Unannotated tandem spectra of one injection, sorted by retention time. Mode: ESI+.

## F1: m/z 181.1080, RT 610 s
107.0848;100, 93.0691;88, 135.1170;59, 79.0532;53, 121.1003;41, 91.0540;37, 95.0851;36, 163.1104;30, 105.0695;23, 119.0860;22

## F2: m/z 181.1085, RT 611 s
107.0850;100, 93.0699;77, 135.1163;70, 121.1004;58, 79.0534;42, 95.0852;37, 105.0693;34, 91.0546;30, 145.1004;25, 163.1132;24

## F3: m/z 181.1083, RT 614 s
107.0850;100, 93.0712;77, 135.1162;64, 121.1008;58, 95.0845;46, 79.0532;42, 91.0541;36, 105.0679;31, 163.1108;30, 81.0697;22

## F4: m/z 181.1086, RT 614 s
107.0863;100, 93.0695;69, 135.1169;66, 121.1004;48, 95.0857;46, 79.0529;46, 91.0535;42, 105.0694;35, 81.0701;27, 163.1120;26

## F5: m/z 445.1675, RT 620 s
181.0862;100, 195.0647;85, 182.0878;11, 166.0622;8, 196.0730;8, 415.1766;8, 211.1133;7, 188.0833;7, 396.1652;7, 219.1044;6

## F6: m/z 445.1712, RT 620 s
181.0870;100, 195.0650;52, 166.0610;14, 247.0906;12, 219.1033;10, 182.0891;7, 249.1073;6, 445.1692;6, 396.1763;5, 415.1601;4

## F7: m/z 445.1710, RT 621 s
181.0864;100, 195.0655;61, 219.1009;12, 166.0631;10, 182.0882;9, 247.0987;7, 196.0682;7, 415.1759;5, 209.0777;5, 249.1107;4

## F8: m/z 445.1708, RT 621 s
181.0860;100, 195.0659;46, 219.1000;15, 166.0624;11, 182.0892;11, 247.0959;11, 415.1778;8, 188.0867;6, 196.0699;6, 249.1121;5

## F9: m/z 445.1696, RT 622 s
181.0862;100, 195.0650;43, 219.1019;13, 415.1747;9, 247.0965;9, 182.0923;8, 188.0820;6, 249.1090;5, 166.0617;4, 416.1743;3

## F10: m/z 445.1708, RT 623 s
181.0857;100, 195.0638;33, 219.1021;15, 247.0964;11, 182.0885;11, 415.1717;10, 188.0829;5, 196.0689;4, 166.0614;4, 249.1125;3

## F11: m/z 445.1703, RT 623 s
181.0853;100, 195.0646;36, 219.1044;17, 247.0953;13, 415.1701;10, 182.0896;10, 188.0831;6, 249.1105;6, 196.0663;4, 416.1802;3

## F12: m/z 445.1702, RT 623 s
181.0855;100, 195.0648;32, 219.1014;23, 182.0883;13, 247.0946;13, 415.1722;13, 188.0836;6, 249.1095;5, 196.0715;3, 416.1767;3

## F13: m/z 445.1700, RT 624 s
181.0871;100, 195.0645;31, 219.1011;18, 247.0965;15, 415.1752;13, 182.0890;9, 188.0822;5, 249.1120;5, 196.0710;3, 416.1769;2

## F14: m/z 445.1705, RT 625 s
181.0862;100, 195.0663;27, 219.1025;19, 247.0980;17, 415.1748;11, 182.0886;11, 249.1115;6, 188.0832;6, 416.1800;4, 196.0723;4

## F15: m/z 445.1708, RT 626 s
181.0853;100, 195.0650;30, 219.1019;19, 247.0979;13, 415.1765;10, 182.0892;9, 249.1108;7, 188.0845;4, 416.1790;3, 189.0851;2

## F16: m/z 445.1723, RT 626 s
181.0861;100, 195.0658;26, 219.1017;21, 247.0967;15, 415.1771;13, 182.0895;11, 249.1137;6, 188.0834;5, 196.0691;4, 248.0980;4

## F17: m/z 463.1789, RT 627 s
195.0648;100, 181.0843;55, 247.0949;45, 445.1830;26, 196.0690;20, 277.1071;19, 166.0609;12, 233.1158;12, 384.1600;11, 207.0996;11

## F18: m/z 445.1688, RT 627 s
181.0857;100, 195.0658;23, 219.1013;20, 415.1738;14, 247.0965;14, 182.0893;10, 188.0829;6, 249.1118;5, 220.1029;4, 189.0874;3

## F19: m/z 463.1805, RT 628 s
195.0650;100, 181.0860;59, 247.0931;47, 445.1812;23, 233.1154;16, 219.0975;15, 235.0973;15, 384.1532;14, 277.1069;13, 249.1087;10

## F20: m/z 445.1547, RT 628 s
181.0858;100, 195.0649;24, 219.0994;18, 247.0956;13, 415.1745;11, 182.0884;11, 188.0821;5, 249.1131;5, 220.1029;3, 416.1767;3

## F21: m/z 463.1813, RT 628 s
195.0657;100, 181.0859;55, 247.0965;40, 445.1811;33, 277.1093;21, 219.1016;18, 415.1689;17, 248.0993;16, 196.0698;15, 235.0934;13

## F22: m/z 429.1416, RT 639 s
181.0863;100, 231.0597;15, 179.0362;11, 165.0561;11, 203.0679;9, 399.1458;9, 223.1659;9, 233.0809;8, 173.0540;8, 400.1411;7

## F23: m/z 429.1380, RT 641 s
181.0851;100, 231.0615;23, 203.0684;21, 173.0565;19, 179.0383;19, 182.0888;13, 399.1555;12, 165.0574;11, 233.0802;8, 400.1362;7

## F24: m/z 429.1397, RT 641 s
181.0860;100, 179.0320;21, 231.0638;20, 165.0542;19, 173.0565;17, 203.0737;12, 182.0877;11, 399.1609;9, 233.0795;6, 400.1441;5

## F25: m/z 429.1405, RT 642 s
181.0848;100, 173.0574;19, 231.0672;18, 179.0354;15, 203.0687;14, 165.0545;12, 399.1472;11, 182.0903;11, 145.0651;5, 233.0900;4

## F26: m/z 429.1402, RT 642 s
181.0856;100, 179.0341;26, 231.0631;25, 203.0697;23, 173.0590;16, 399.1328;12, 165.0542;8, 182.0881;8, 233.0818;7, 204.0704;6

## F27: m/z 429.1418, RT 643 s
181.0867;100, 231.0680;25, 173.0599;25, 179.0340;24, 203.0736;23, 165.0581;18, 182.0875;17, 399.1429;16, 429.1468;13, 233.0804;8

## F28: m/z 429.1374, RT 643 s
181.0862;100, 231.0650;25, 179.0359;18, 203.0687;16, 399.1341;16, 182.0871;12, 165.0538;10, 173.0591;9, 233.0861;7, 400.1585;5

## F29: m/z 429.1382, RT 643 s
181.0861;100, 231.0645;29, 179.0361;22, 203.0706;21, 399.1306;15, 173.0614;14, 165.0551;12, 182.0903;12, 233.0766;6, 400.1439;5

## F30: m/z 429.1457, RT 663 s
181.0851;100, 231.0623;27, 179.0299;21, 165.0548;16, 182.0903;13, 399.1399;12, 173.0616;10, 233.0824;8, 203.0648;8, 174.0589;5

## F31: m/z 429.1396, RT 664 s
181.0876;100, 179.0334;26, 231.0635;21, 203.0740;20, 173.0646;19, 182.0882;17, 165.0576;16, 399.1508;15, 174.0652;7, 233.0788;6

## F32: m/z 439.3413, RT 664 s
203.1790;100, 191.1781;65, 205.1952;50, 189.1610;44, 249.1862;34, 135.1180;23, 204.1833;22, 95.0852;21, 149.1341;20, 109.1040;19

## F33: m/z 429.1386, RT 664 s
181.0854;100, 231.0680;20, 179.0354;17, 173.0588;15, 165.0543;11, 399.1445;9, 182.0896;9, 195.0660;7, 203.0727;7, 233.0849;5

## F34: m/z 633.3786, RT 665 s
191.1820;100, 439.3591;83, 249.1842;36, 440.3591;31, 205.1915;21, 203.1861;18, 192.1799;16, 247.1635;11, 441.3781;10, 217.1981;9

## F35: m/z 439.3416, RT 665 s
203.1804;100, 191.1800;47, 189.1609;33, 205.1949;30, 95.0849;20, 249.1864;18, 109.1008;17, 192.1823;17, 204.1820;16, 149.1314;16

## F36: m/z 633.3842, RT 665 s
439.3560;100, 191.1787;93, 440.3572;44, 249.1856;39, 203.1811;30, 192.1823;19, 250.1834;15, 205.1956;12, 163.1427;11, 235.1731;9

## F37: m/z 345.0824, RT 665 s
330.0727;100, 312.0585;97, 284.0611;57, 331.0735;24, 233.1430;10

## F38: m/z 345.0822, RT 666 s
312.0598;100, 330.0736;88, 284.0711;34, 331.0789;19, 315.0469;12, 285.0701;11, 313.0625;9, 161.0879;6, 179.0968;6, 329.0564;6

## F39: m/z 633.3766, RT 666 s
439.3560;100, 191.1809;79, 440.3641;30, 249.1839;29, 203.1748;29, 192.1822;14, 205.1948;12, 411.3627;8, 247.1719;8, 109.0986;7

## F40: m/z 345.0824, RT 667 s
330.0719;100, 312.0624;96, 284.0650;44, 313.0707;30, 331.0742;20, 329.0658;9, 285.0650;8, 315.0471;6, 327.0843;5, 297.0332;5

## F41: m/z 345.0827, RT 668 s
330.0730;100, 312.0626;91, 284.0689;43, 313.0676;17, 331.0797;16, 285.0619;8, 315.0511;7, 332.0780;4, 301.0817;3, 300.0704;3

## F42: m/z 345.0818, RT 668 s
330.0716;100, 312.0620;81, 284.0672;34, 331.0779;24, 313.0656;18, 285.0692;6, 148.0510;5, 332.0715;5, 315.0703;4, 329.0612;3

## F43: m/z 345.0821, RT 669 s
330.0726;100, 312.0625;98, 284.0685;41, 313.0675;20, 331.0742;19, 315.0464;5, 285.0811;5, 301.0730;5, 332.0954;5, 314.1044;2

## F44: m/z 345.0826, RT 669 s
312.0623;100, 330.0719;97, 284.0681;46, 313.0692;19, 331.0762;16, 285.0724;7, 332.0765;5, 329.0690;4, 315.0571;4, 302.0772;3

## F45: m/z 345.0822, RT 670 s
330.0732;100, 312.0630;98, 284.0684;45, 313.0664;20, 331.0752;17, 285.0650;8, 332.0773;5, 136.0228;5, 314.0691;4, 315.0501;4

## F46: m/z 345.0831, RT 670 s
330.0723;100, 312.0616;85, 284.0667;30, 331.0749;16, 313.0640;15, 285.0742;6, 315.0493;5, 314.0730;4, 330.1996;3, 300.0521;2

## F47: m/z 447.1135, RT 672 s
153.0193;100, 69.0329;94, 301.0760;26, 273.0712;25, 302.0724;14, 274.0812;13, 154.0273;12, 181.0857;11, 245.0856;8, 149.0261;7

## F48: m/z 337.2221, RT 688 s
147.0793;100, 121.0662;46, 161.0971;31, 175.1100;22, 273.2170;22, 81.0678;21, 119.0829;19, 95.0852;18, 105.0678;17, 277.2191;16

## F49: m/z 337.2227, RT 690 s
147.0793;100, 121.0640;45, 161.0969;30, 81.0682;24, 95.0851;21, 131.0874;20, 148.0850;19, 189.0901;19, 135.0803;19, 175.1087;17

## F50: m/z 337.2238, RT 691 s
147.0811;100, 121.0641;50, 161.0972;29, 277.2159;21, 199.1499;21, 81.0674;18, 95.0842;17, 135.0772;17, 145.1005;16, 175.1140;15

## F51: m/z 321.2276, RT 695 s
147.1171;100, 69.0699;62, 133.1027;58, 81.0688;47, 105.0701;42, 95.0845;39, 131.0866;36, 107.0853;32, 109.0992;30, 179.1068;30

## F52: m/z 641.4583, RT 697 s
275.2349;100, 303.2299;92, 321.2422;34, 257.2266;30, 193.1219;24, 276.2378;22, 304.2379;20, 179.1074;15, 285.2218;15, 247.1696;9

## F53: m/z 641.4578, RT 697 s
303.2314;100, 275.2367;98, 321.2394;30, 257.2239;28, 304.2362;24, 276.2416;23, 193.1226;21, 179.1070;19, 285.2216;13, 99.0796;10

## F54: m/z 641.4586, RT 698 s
303.2299;100, 275.2355;99, 321.2413;34, 257.2273;27, 193.1209;23, 276.2404;23, 304.2341;23, 179.1075;17, 285.2183;15, 247.1697;9

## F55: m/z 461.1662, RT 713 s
181.0866;100, 263.0901;96, 81.0329;46, 219.1015;40, 204.0782;38, 249.1094;24, 231.1006;23, 188.0841;22, 205.0813;21, 195.0623;17

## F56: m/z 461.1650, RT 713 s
263.0894;100, 181.0858;87, 81.0324;69, 204.0797;57, 219.1018;36, 188.0842;29, 275.0915;23, 249.1121;19, 264.0940;18, 195.0662;17

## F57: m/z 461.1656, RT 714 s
263.0915;100, 181.0856;91, 81.0325;67, 204.0792;58, 219.1001;44, 231.1018;31, 275.0905;23, 188.0859;19, 249.1081;18, 205.0839;15

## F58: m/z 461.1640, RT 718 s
181.0862;100, 263.0898;87, 204.0777;61, 81.0323;59, 219.1012;52, 231.1004;28, 275.0881;21, 249.1127;18, 195.0655;17, 188.0832;15

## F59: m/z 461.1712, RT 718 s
181.0855;100, 263.0915;90, 81.0330;62, 219.1023;50, 204.0772;41, 231.1001;26, 275.0898;23, 188.0815;21, 264.0905;17, 249.1118;16

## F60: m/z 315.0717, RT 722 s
300.0621;100, 301.0662;15, 168.0084;4, 302.0652;4, 224.9448;3, 271.0409;2

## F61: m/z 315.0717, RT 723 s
300.0618;100, 301.0650;23, 168.0044;8

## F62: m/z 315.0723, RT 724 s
300.0611;100, 301.0656;19, 168.0078;5, 302.0775;3

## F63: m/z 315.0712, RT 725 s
300.0614;100, 301.0663;20, 168.0040;8, 302.0625;3, 301.1780;2

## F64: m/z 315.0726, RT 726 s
300.0618;100, 301.0675;15, 168.0051;5, 302.0683;3

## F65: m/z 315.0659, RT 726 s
300.0628;100, 301.0654;22, 168.0022;6, 95.0973;2, 107.0839;2

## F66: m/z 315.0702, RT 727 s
300.0618;100, 301.0592;17, 272.0675;7, 168.0123;3, 302.0654;3

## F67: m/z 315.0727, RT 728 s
300.0629;100, 301.0638;20, 272.0694;8, 302.0721;4, 284.9158;3

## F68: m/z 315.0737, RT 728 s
300.0630;100, 301.0683;19, 272.0675;8, 273.0719;5, 302.0741;4, 168.0004;4

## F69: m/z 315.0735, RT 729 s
300.0633;100, 301.0675;17, 272.0669;10, 302.0566;4, 301.1439;3

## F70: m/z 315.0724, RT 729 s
300.0629;100, 301.0668;17, 272.0697;7, 302.0692;3, 273.0699;2

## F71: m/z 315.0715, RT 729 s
300.0624;100, 301.0641;17, 272.0695;7

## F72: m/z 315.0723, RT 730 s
300.0622;100, 301.0659;15, 272.0648;13, 302.0615;3, 273.0685;2

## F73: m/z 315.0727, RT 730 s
300.0623;100, 301.0676;18, 272.0665;11, 302.0707;3

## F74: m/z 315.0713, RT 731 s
300.0623;100, 301.0655;16, 272.0679;11

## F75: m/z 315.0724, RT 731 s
300.0628;100, 301.0648;15, 272.0692;8, 302.0721;2, 300.1871;2

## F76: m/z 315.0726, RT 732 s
300.0630;100, 301.0638;16, 272.0683;9, 300.1870;2, 302.0665;2

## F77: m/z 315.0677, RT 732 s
300.0630;100, 301.0657;19, 272.0660;16, 273.0632;3

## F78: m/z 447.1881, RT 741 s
219.1018;100, 181.0886;61, 231.1053;41, 95.0503;23, 204.0829;21, 358.1453;20, 359.1396;17, 411.1863;11, 188.0874;11, 249.1140;10

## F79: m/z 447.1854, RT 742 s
219.1013;100, 181.0869;70, 231.1019;35, 95.0499;21, 358.1371;21, 204.0764;20, 261.1095;16, 411.1675;12, 220.1086;12, 249.1073;11

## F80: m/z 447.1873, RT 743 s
219.1021;100, 181.0852;63, 231.0997;41, 204.0769;29, 358.1398;24, 220.1081;14, 261.1092;13, 249.1107;12, 233.1161;10, 380.1564;9

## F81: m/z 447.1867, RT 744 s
219.1008;100, 181.0859;63, 231.1024;34, 204.0774;28, 358.1393;24, 220.1047;18, 249.1114;17, 380.1600;15, 411.1798;15, 359.1430;11

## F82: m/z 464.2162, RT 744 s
219.1013;100, 181.0853;86, 231.1047;28, 261.1112;19, 204.0791;18, 249.1128;17, 207.1000;15, 220.1008;15, 358.1384;14, 279.1231;12

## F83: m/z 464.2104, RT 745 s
219.1007;100, 181.0847;79, 231.1025;31, 233.1162;26, 249.1123;24, 279.1147;17, 204.0758;17, 358.1392;15, 411.1742;15, 81.0331;12

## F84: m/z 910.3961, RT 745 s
447.1950;100, 279.1236;93, 429.1924;67, 448.2002;37, 280.1233;17, 464.2268;13, 430.1978;11, 249.1125;9, 219.1127;9, 430.1461;7

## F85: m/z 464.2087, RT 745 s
219.0997;100, 181.0856;67, 233.1150;21, 204.0777;21, 231.1001;18, 220.1052;18, 249.1161;14, 207.1014;12, 279.1239;11, 261.1080;11

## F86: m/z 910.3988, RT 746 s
279.1239;100, 447.2023;92, 429.1903;56, 448.2033;27, 280.1278;21, 430.1980;14, 219.1067;13, 249.1293;11, 411.1773;9, 464.2230;9

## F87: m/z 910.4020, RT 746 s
447.1986;100, 279.1237;67, 429.1889;63, 448.1991;25, 464.2326;15, 430.1998;13, 280.1279;12, 219.0993;11, 249.1202;7, 281.1354;5

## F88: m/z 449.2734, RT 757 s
95.0494;100, 147.0793;18, 301.2114;15, 113.0594;14, 199.1465;11, 96.0510;10, 259.1986;9, 67.0555;9, 147.1056;8, 121.0736;8

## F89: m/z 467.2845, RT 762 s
95.0500;100, 67.0529;14, 113.0581;12, 96.0507;8, 301.2161;5, 319.2404;5, 273.2204;4, 159.1298;3, 255.2107;3, 171.1238;3

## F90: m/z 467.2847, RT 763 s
95.0487;100, 113.0609;14, 96.0510;13, 67.0542;13, 273.2173;6, 301.2182;5, 259.1945;4, 147.0834;4, 121.0648;4, 161.0956;4

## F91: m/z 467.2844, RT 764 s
95.0493;100, 67.0529;17, 113.0601;13, 96.0530;4, 161.0916;4, 413.2691;4, 319.2234;4, 273.2271;3, 159.1192;3, 255.2132;3

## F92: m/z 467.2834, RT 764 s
95.0497;100, 113.0622;17, 67.0541;12, 273.2272;12, 145.0976;8, 301.2186;7, 319.2205;7, 96.0505;7, 149.1324;6, 147.0804;6

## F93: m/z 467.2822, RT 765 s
95.0492;100, 113.0589;15, 67.0538;14, 96.0528;8, 145.1010;5, 413.2732;5, 159.1242;5, 283.2055;5, 147.0781;4, 302.2219;4

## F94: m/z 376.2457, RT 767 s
302.1875;100, 292.1982;94, 293.1894;85, 209.1290;53, 275.1736;32, 276.1608;28, 156.8336;23

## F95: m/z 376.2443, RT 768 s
302.1866;100, 293.1835;57, 292.2007;46, 358.2437;25, 303.1892;22, 294.1861;20, 275.1810;19, 209.1293;17, 218.1194;14, 210.1317;13

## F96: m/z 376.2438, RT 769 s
302.1833;100, 292.2001;87, 293.1898;66, 209.1286;34, 303.1922;21, 358.2499;15, 294.1774;13, 294.2288;10, 275.1865;10, 218.1285;10

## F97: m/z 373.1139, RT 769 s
302.1796;100, 243.0613;99, 153.0172;66, 85.0638;64, 292.1980;47, 209.1277;44, 293.1851;37, 289.0710;37, 271.0571;34, 215.0653;28

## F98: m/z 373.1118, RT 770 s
302.1839;100, 243.0642;97, 153.0189;65, 85.0637;64, 292.2009;51, 289.0721;42, 271.0588;38, 293.1868;37, 358.2414;27, 209.1284;26

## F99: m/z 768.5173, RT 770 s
376.2598;100, 393.2862;52, 394.2855;22, 377.2678;15, 393.4217;4, 333.3597;3

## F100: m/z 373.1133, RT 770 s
243.0660;100, 302.1875;86, 293.1838;76, 85.0647;73, 153.0193;69, 292.2029;66, 271.0609;33, 209.1273;33, 215.0691;33, 289.0685;32

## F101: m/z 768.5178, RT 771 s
376.2578;100, 393.2853;62, 377.2614;25, 394.2846;16, 378.2681;4, 395.2943;3, 552.2060;2, 394.4151;2, 591.5617;2, 279.2051;2

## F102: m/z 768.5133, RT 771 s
376.2584;100, 393.2852;66, 377.2628;28, 394.2867;18, 395.3144;3, 377.3560;3, 395.2888;2, 375.9230;2, 378.2639;2

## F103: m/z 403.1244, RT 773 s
153.0187;100, 273.0747;76, 301.0676;45, 85.0648;43, 245.0802;18, 319.0763;17, 154.0176;16, 274.0769;14, 149.0232;13, 161.0227;11

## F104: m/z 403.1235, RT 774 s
153.0179;100, 273.0737;59, 85.0643;48, 301.0710;33, 195.0271;16, 319.0808;14, 245.0823;13, 149.0230;13, 274.0814;10, 154.0196;9

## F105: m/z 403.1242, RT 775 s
153.0177;100, 273.0759;65, 85.0644;50, 301.0696;24, 319.0798;17, 195.0317;15, 149.0258;14, 245.0836;12, 274.0800;11, 154.0222;10

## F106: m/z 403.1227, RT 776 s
153.0183;100, 273.0754;65, 301.0680;40, 85.0649;37, 319.0829;24, 245.0790;15, 195.0289;14, 137.0605;11, 274.0763;10, 149.0246;9

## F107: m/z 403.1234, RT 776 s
153.0168;100, 273.0753;52, 85.0650;35, 301.0702;32, 195.0284;18, 319.0805;15, 245.0791;14, 137.0613;11, 149.0234;9, 274.0780;8

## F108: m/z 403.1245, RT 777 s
153.0178;100, 273.0739;62, 85.0643;42, 301.0680;27, 195.0313;13, 319.0819;13, 245.0784;11, 137.0611;11, 154.0235;11, 274.0780;9

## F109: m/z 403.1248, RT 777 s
153.0184;100, 273.0757;56, 85.0643;51, 301.0699;37, 319.0824;19, 245.0815;18, 195.0275;16, 274.0854;12, 154.0228;10, 149.0241;10

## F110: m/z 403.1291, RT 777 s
153.0173;100, 273.0752;57, 301.0694;38, 85.0639;34, 245.0789;16, 319.0770;15, 195.0276;12, 149.0219;12, 274.0752;12, 137.0582;11

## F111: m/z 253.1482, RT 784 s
119.0866;100, 105.0703;38, 147.1130;21, 120.0890;18, 203.1773;17, 81.0697;16, 133.1053;15, 107.0847;9, 95.0858;8, 106.0788;7

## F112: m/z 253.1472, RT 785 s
119.0855;100, 105.0701;33, 147.1175;17, 81.0686;13, 107.0877;12, 93.0725;11, 203.1798;11, 109.1033;10, 95.0859;10, 120.0894;9

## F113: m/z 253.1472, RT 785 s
119.0854;100, 105.0679;34, 147.1189;17, 133.0993;15, 95.0842;15, 107.0847;14, 91.0547;13, 203.1781;12, 121.0997;11, 81.0699;10

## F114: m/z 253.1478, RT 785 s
119.0846;100, 105.0703;32, 81.0701;22, 147.1149;20, 203.1757;13, 121.1010;11, 93.0697;11, 95.0859;10, 109.1020;8, 120.0900;7

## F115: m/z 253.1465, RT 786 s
119.0861;100, 105.0705;41, 95.0848;19, 81.0694;14, 133.1001;14, 109.1012;12, 203.1778;11, 147.1199;10, 69.0676;10, 121.1056;9

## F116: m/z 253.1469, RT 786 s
119.0849;100, 105.0705;25, 147.1185;18, 81.0708;15, 133.1028;11, 120.0922;10, 203.1787;10, 93.0689;9, 121.1028;9, 95.0897;8

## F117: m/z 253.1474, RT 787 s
119.0856;100, 105.0705;42, 147.1185;15, 109.1017;15, 121.1010;13, 81.0708;13, 107.0859;11, 95.0845;11, 120.0895;10, 203.1815;8

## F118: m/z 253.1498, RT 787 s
119.0856;100, 105.0698;29, 81.0699;17, 147.1158;14, 95.0903;14, 203.1805;10, 133.0995;10, 121.0994;9, 120.0893;8, 91.0554;8

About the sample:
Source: Eremophila battii
Acquired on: micrOTOF-Q II
Phylogenetic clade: h12
Material: leaf extract
Setting: eremean
Dataset: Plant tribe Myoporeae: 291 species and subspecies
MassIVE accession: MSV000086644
